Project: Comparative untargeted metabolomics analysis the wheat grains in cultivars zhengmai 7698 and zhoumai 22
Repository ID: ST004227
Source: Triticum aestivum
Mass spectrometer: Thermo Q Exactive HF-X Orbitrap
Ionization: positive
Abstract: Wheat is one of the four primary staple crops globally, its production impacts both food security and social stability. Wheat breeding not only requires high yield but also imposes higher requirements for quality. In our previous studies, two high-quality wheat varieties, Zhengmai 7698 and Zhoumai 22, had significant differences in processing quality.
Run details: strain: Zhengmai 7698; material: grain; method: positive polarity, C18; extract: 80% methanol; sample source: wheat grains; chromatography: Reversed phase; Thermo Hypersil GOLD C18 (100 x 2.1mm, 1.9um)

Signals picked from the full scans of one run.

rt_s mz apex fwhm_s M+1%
31 161.998 4.3e6 1 -
31 221.507 3.9e6 2 -
31 177.981 3.8e6 1 -
31 209.165 3.7e6 2 -
31 297.928 3.4e6 1 -
31 181.001 3.4e6 1 -
31 143.034 2.4e7 11 7
31 113.024 9.1e6 35 -
31 261.919 6.8e6 1 -
31 201.007 6.3e6 2 -
31 181.050 6.0e6 42 -
31 219.113 5.9e6 22 -
31 293.934 5.4e6 2 -
31 235.145 4.7e6 7 -
31 246.944 2.1e7 2 -
31 175.028 2.0e7 2 -
31 143.002 1.8e7 3 -
31 181.039 1.4e7 2 -
31 102.971 1.4e7 3 -
31 261.160 9.9e6 6 17
31 153.005 9.2e6 2 -
31 145.017 7.9e6 3 -
31 278.971 7.3e6 2 -
31 163.028 6.6e6 3 -
31 139.055 6.2e6 2 -
31 214.918 6.0e6 2 -
31 136.004 5.7e6 2 -
31 247.013 5.2e6 3 -
31 107.050 4.3e6 48 -
31 103.007 3.5e6 2 -
31 101.009 3.5e6 3 -
31 103.979 3.4e6 2 -
32 125.039 1.7e7 3 -
32 177.044 1.4e7 3 -
32 248.938 1.3e7 2 -
32 185.042 8.5e6 35 -
32 127.035 7.2e6 4 -
32 216.912 5.6e6 3 -
32 161.013 4.8e6 3 -
32 131.002 4.4e6 2 -
32 264.955 4.0e6 2 -
32 177.007 3.9e6 3 -
32 243.111 3.6e6 5 -
32 159.050 3.5e6 4 -
32 232.929 3.4e6 2 -
32 282.280 1.7e7 6 22
32 304.262 9.8e6 4 19
33 205.134 2.3e7 41 14
33 196.003 2.1e7 8 3
33 173.029 1.5e7 6 -
34 153.055 1.1e7 37 10
34 124.040 4.5e6 40 -
34 115.039 4.5e6 5 -
36 129.055 7.2e6 8 7
37 159.013 8.6e6 38 -
37 117.055 5.9e6 38 -
37 241.954 3.3e6 33 -
38 149.961 1.5e7 5 -
38 125.024 4.3e6 54 -
38 141.055 4.0e6 42 -
40 129.055 7.6e6 2 -
40 111.044 6.0e6 41 7
40 123.044 1.6e7 34 -
40 115.039 5.3e6 37 -
41 145.050 1.2e7 40 -
41 139.039 7.8e6 9 -
42 129.055 6.8e6 3 -
44 181.987 1.3e7 38 4
45 129.055 6.4e6 6 -
47 139.039 8.1e6 11 -
50 199.060 2.4e7 40 -
50 155.070 1.4e7 32 -
50 129.055 5.8e6 22 -
51 118.087 1.1e7 35 -
51 140.068 4.1e6 33 -
53 139.039 7.6e6 20 -
55 169.050 4.8e6 40 -
55 132.958 1.9e7 10 -
56 118.943 1.2e7 34 -
56 176.985 7.9e6 38 -
56 175.977 6.7e6 28 -
57 189.993 1.7e7 38 6
58 140.047 8.7e6 40 -
59 167.972 1.2e7 32 -
59 135.945 5.9e6 28 -
59 144.998 5.7e6 37 -
60 149.024 3.5e6 40 -
61 136.953 1.2e7 34 -
63 217.988 4.1e6 34 -
64 177.956 7.9e6 32 -
64 227.939 5.4e6 28 -
67 204.929 4.4e6 7 24
68 161.066 2.3e7 6 11
68 146.035 2.2e7 6 13
68 152.969 2.1e7 6 -
68 137.030 1.9e7 6 13
68 151.009 1.9e7 6 14
68 135.957 1.9e7 6 -
68 139.951 1.9e7 6 5
68 163.045 1.6e7 6 13
68 167.983 1.3e7 6 -
68 165.025 1.3e7 6 13
68 253.932 1.3e7 4 14
68 134.035 1.2e7 6 13
68 138.954 1.2e7 6 -
68 166.985 1.1e7 6 -
68 117.040 1.1e7 6 15
68 114.988 1.1e7 6 12
68 134.959 1.0e7 6 -
68 121.941 9.8e6 6 -
68 179.983 9.6e6 6 -
68 151.045 9.5e6 6 13
68 263.942 9.0e6 6 15
68 154.965 8.9e6 6 -
68 102.010 8.7e6 5 -
68 107.001 7.8e6 6 -
68 160.051 7.6e6 6 16
68 178.985 7.6e6 6 -
68 235.947 7.3e6 6 14
68 165.061 7.1e6 6 14
68 123.014 6.9e6 5 -
68 231.035 6.7e6 6 14
68 267.948 6.6e6 4 30
68 133.999 6.5e6 6 12
68 129.040 6.5e6 6 12
68 187.082 6.5e6 6 -
68 185.066 6.3e6 6 -
68 140.949 6.0e6 6 -
68 148.051 6.0e6 5 -
68 235.921 6.0e6 4 -
68 106.004 5.8e6 5 -
68 177.061 5.7e6 6 -
68 120.943 5.5e6 6 -
68 131.055 5.3e6 6 17
68 214.989 5.1e6 4 23
68 128.025 5.1e6 5 -
68 148.976 5.0e6 6 -
68 221.931 4.9e6 6 -
68 161.972 4.7e6 6 -
68 168.980 4.4e6 6 -
68 193.001 4.3e6 6 -
68 175.045 4.2e6 5 -
68 185.030 3.8e6 6 -
68 160.974 3.6e6 6 -
68 259.015 3.5e6 4 25
68 203.040 3.4e6 6 -
68 130.965 3.4e6 4 -
69 200.973 1.1e7 4 23
69 161.030 9.1e6 6 11
69 216.951 8.9e6 5 -
69 247.015 6.6e6 4 29
69 234.961 5.7e6 5 14
69 232.923 5.6e6 6 21
69 177.025 5.4e6 6 12
69 193.999 5.1e6 6 -
69 249.937 4.2e6 4 -
69 261.031 4.1e6 4 28
69 116.986 1.6e7 6 -
69 102.971 1.3e7 6 -
69 120.981 1.1e7 6 -
69 249.926 4.6e6 6 -
69 189.025 4.2e6 6 -
70 126.092 2.2e7 4 8
70 144.102 7.1e6 4 -
70 143.118 6.2e6 4 -
71 133.097 3.6e6 3 -
71 131.129 8.4e6 4 -
71 129.139 3.4e6 4 -
73 336.844 1.2e7 3 -
73 236.905 9.2e6 2 -
73 199.085 7.9e6 3 -
73 404.828 6.7e6 3 -
73 355.814 4.8e6 3 -
73 285.858 3.6e6 3 -
73 237.040 1.2e7 2 -
73 223.025 8.7e6 3 -
73 488.789 8.4e6 2 20
73 354.816 4.3e6 3 -
73 572.751 4.2e6 2 19
73 504.767 4.2e6 2 -
73 352.816 4.1e6 3 -
74 626.693 2.6e7 2 -
74 442.796 2.2e7 3 -
74 546.728 1.7e7 2 -
74 528.756 1.6e7 3 -
74 628.691 1.5e7 2 -
74 231.989 1.4e7 3 -
74 710.654 1.3e7 2 -
74 610.719 1.2e7 2 -
74 376.807 1.2e7 2 -
74 294.843 1.1e7 2 -
74 358.835 1.1e7 3 -
74 712.652 1.0e7 2 -
74 794.615 8.6e6 2 -
74 878.576 8.6e6 2 -
74 276.871 8.2e6 3 -
74 462.766 7.9e6 2 -
74 190.912 7.8e6 3 -
74 880.575 7.6e6 2 -
74 444.794 7.6e6 3 -
